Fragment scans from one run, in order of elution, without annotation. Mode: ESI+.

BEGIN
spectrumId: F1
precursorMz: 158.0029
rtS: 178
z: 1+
"mass/charge","intensity"
"78.9972","8"
"97.0076","45"
"106.9919","42"
"125.0025","100"
END

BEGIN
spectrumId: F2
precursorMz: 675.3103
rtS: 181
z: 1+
"mass/charge","intensity"
"119.0017","9"
"145.0168","5"
"163.0278","39"
"181.0383","7"
"189.0433","30"
"207.0541","75"
"233.0697","100"
"251.0801","58"
"259.0851","11"
"277.0956","73"
"303.1106","11"
"321.1219","21"
"347.1387","7"
"365.1481","11"
"391.1641","7"
"409.1738","7"
"629.3062","95"
"630.3109","13"
END

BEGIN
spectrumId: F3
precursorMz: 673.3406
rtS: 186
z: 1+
"mass/charge","intensity"
"70.0654","1"
"233.0699","1"
"251.0804","1"
"485.3052","4"
"486.3081","1"
"673.3420","100"
END

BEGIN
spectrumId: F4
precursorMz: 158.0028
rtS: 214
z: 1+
"mass/charge","intensity"
"78.9971","8"
"97.0076","44"
"106.9919","42"
"125.0024","100"
END

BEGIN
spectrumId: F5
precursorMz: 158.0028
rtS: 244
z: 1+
"mass/charge","intensity"
"78.9971","8"
"97.0076","44"
"106.9919","43"
"125.0025","100"
"148.0185","2"
END

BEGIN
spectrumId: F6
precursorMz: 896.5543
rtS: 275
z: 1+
"mass/charge","intensity"
"81.0336","7"
"81.0700","5"
"213.1640","5"
"243.1377","25"
"245.1532","7"
"271.1688","9"
"307.2411","25"
"325.2519","5"
"335.2365","22"
"353.2476","100"
"354.2510","10"
"357.2788","20"
"371.2582","43"
"389.2686","64"
"390.2714","7"
"392.3163","5"
"407.2792","85"
"408.2824","9"
END

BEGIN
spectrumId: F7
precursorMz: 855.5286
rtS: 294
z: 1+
"mass/charge","intensity"
"81.0336","2"
"355.2628","3"
"393.2087","2"
"411.2213","7"
"429.2310","8"
"447.2464","100"
"448.2496","11"
"465.2520","60"
"466.2544","8"
"483.2620","2"
END

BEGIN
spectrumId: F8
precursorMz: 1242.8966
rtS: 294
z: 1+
"mass/charge","intensity"
"213.1635","3"
"245.1532","3"
"319.2411","4"
"337.2518","6"
"355.2631","100"
"356.2663","9"
"373.2735","65"
"374.2770","6"
"391.2839","4"
"426.3211","26"
"427.3246","2"
END

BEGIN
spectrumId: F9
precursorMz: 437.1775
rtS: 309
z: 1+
"mass/charge","intensity"
"95.0857","3"
"337.1111","3"
"373.1352","15"
"391.1462","100"
"392.1489","9"
"396.1512","5"
"409.1566","13"
"414.1636","16"
"415.1657","2"
"432.1740","6"
END

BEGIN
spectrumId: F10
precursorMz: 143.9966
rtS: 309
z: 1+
"mass/charge","intensity"
"56.9652","13"
"62.9294","5"
"70.0128","16"
"79.0180","100"
"81.0143","2"
"84.9597","44"
"88.0231","48"
"98.0963","5"
"99.0439","4"
"102.9701","10"
"103.9554","3"
"120.0235","5"
"120.9807","4"
"121.9660","26"
"122.0191","6"
END

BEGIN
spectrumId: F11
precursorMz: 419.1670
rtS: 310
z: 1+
"mass/charge","intensity"
"221.1534","3"
"337.1119","5"
"364.1295","2"
"373.1354","41"
"374.1370","3"
"382.1409","4"
"391.1461","100"
"392.1490","8"
"409.1564","11"
"414.1620","5"
END

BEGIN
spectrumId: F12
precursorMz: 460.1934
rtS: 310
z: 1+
"mass/charge","intensity"
"337.1112","3"
"373.1352","16"
"391.1461","100"
"392.1491","9"
"396.1511","5"
"409.1565","10"
"414.1619","16"
END

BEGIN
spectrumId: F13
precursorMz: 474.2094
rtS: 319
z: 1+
"mass/charge","intensity"
"117.0698","2"
"131.0855","3"
"145.1012","2"
"173.1325","6"
"351.1275","5"
"369.1397","5"
"387.1512","41"
"388.1546","3"
"405.1619","100"
"406.1651","7"
"410.1667","6"
"423.1723","10"
"428.1776","14"
END

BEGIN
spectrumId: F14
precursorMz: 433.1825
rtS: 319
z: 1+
"mass/charge","intensity"
"89.0585","7"
"97.0636","2"
"133.0859","4"
"351.1280","8"
"369.1404","9"
"378.1463","10"
"387.1513","72"
"387.6531","9"
"388.1536","7"
"396.1566","3"
"405.1619","100"
"406.1653","9"
"410.1663","2"
"423.1724","10"
"428.1777","4"
END

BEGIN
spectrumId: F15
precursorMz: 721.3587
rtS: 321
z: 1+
"mass/charge","intensity"
"89.0597","7"
"133.0860","2"
"232.9792","5"
"250.9892","8"
"299.1381","3"
"301.1533","4"
"302.1574","4"
"351.1265","3"
"387.1513","19"
"405.1619","100"
"406.1653","8"
"423.1725","13"
"429.1775","2"
"447.1854","3"
"583.3502","6"
"601.3594","18"
"602.3627","3"
"699.3265","4"
END

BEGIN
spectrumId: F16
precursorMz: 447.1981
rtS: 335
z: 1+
"mass/charge","intensity"
"81.0689","5"
"93.0687","4"
"95.0843","5"
"107.0854","3"
"109.1011","3"
"121.1011","4"
"135.1153","4"
"149.1327","3"
"249.1849","7"
"365.1432","7"
"383.1556","13"
"392.1610","4"
"401.1669","91"
"402.1700","9"
"419.1775","100"
"420.1807","10"
"437.1881","12"
"442.1930","4"
END

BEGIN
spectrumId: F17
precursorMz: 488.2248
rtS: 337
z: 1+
"mass/charge","intensity"
"231.1744","3"
"365.1431","5"
"383.1552","4"
"401.1669","32"
"402.1701","3"
"419.1775","100"
"420.1805","9"
"424.1825","4"
"437.1879","10"
"442.1931","12"
END

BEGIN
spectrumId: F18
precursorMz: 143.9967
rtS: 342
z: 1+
"mass/charge","intensity"
"56.9652","13"
"62.9294","4"
"70.0128","15"
"79.0180","100"
"81.0143","2"
"84.9598","24"
"88.0232","47"
"98.0964","4"
"99.0440","3"
"102.9702","5"
"103.9554","3"
"120.0237","3"
"120.9807","2"
"121.9661","29"
"122.0191","4"
END

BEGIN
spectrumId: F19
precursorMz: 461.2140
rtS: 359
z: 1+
"mass/charge","intensity"
"89.0598","3"
"95.0855","2"
"282.2787","3"
"379.1591","10"
"397.1716","19"
"397.6732","4"
"406.1776","19"
"406.6790","10"
"415.1826","100"
"415.6844","7"
"416.1855","10"
"433.1931","71"
"434.1965","7"
"438.1992","2"
"451.2032","7"
END

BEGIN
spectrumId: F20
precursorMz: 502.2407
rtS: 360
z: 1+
"mass/charge","intensity"
"379.1589","7"
"397.1713","12"
"415.1824","100"
"416.1859","9"
"433.1929","75"
"434.1960","7"
"438.1981","5"
"451.2034","6"
"456.2089","5"
END

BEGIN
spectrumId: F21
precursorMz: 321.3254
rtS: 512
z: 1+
"mass/charge","intensity"
"184.8887","14"
"185.8889","1"
"252.8766","1"
"321.3259","100"
END

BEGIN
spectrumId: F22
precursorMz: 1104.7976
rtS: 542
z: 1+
"mass/charge","intensity"
"57.0704","3"
"67.0546","2"
"89.0595","4"
"95.0856","3"
"133.0856","2"
"199.1691","17"
"227.2006","100"
"228.2045","5"
"255.2314","18"
END

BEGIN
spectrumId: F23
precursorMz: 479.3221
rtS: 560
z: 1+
"mass/charge","intensity"
"52.8969","2"
"89.0590","2"
"98.9843","14"
"124.9375","29"
"311.1351","12"
"398.4865","2"
"479.3234","100"
END

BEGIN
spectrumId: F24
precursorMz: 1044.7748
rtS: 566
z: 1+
"mass/charge","intensity"
"57.0702","3"
"71.0856","3"
"89.0597","4"
"95.0854","3"
"133.0861","3"
"199.1691","12"
"227.2005","100"
"228.2041","5"
"255.2315","100"
"256.2353","6"
"283.2624","10"
END

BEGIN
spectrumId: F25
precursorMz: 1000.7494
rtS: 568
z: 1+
"mass/charge","intensity"
"57.0702","4"
"71.0858","2"
"89.0597","4"
"95.0854","2"
"109.1013","2"
"133.0856","2"
"199.1692","36"
"227.2006","100"
"228.2046","5"
"255.2317","96"
"256.2358","6"
"283.2625","31"
END

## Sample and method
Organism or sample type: Homo sapiens
Instrument: Q Exactive
Study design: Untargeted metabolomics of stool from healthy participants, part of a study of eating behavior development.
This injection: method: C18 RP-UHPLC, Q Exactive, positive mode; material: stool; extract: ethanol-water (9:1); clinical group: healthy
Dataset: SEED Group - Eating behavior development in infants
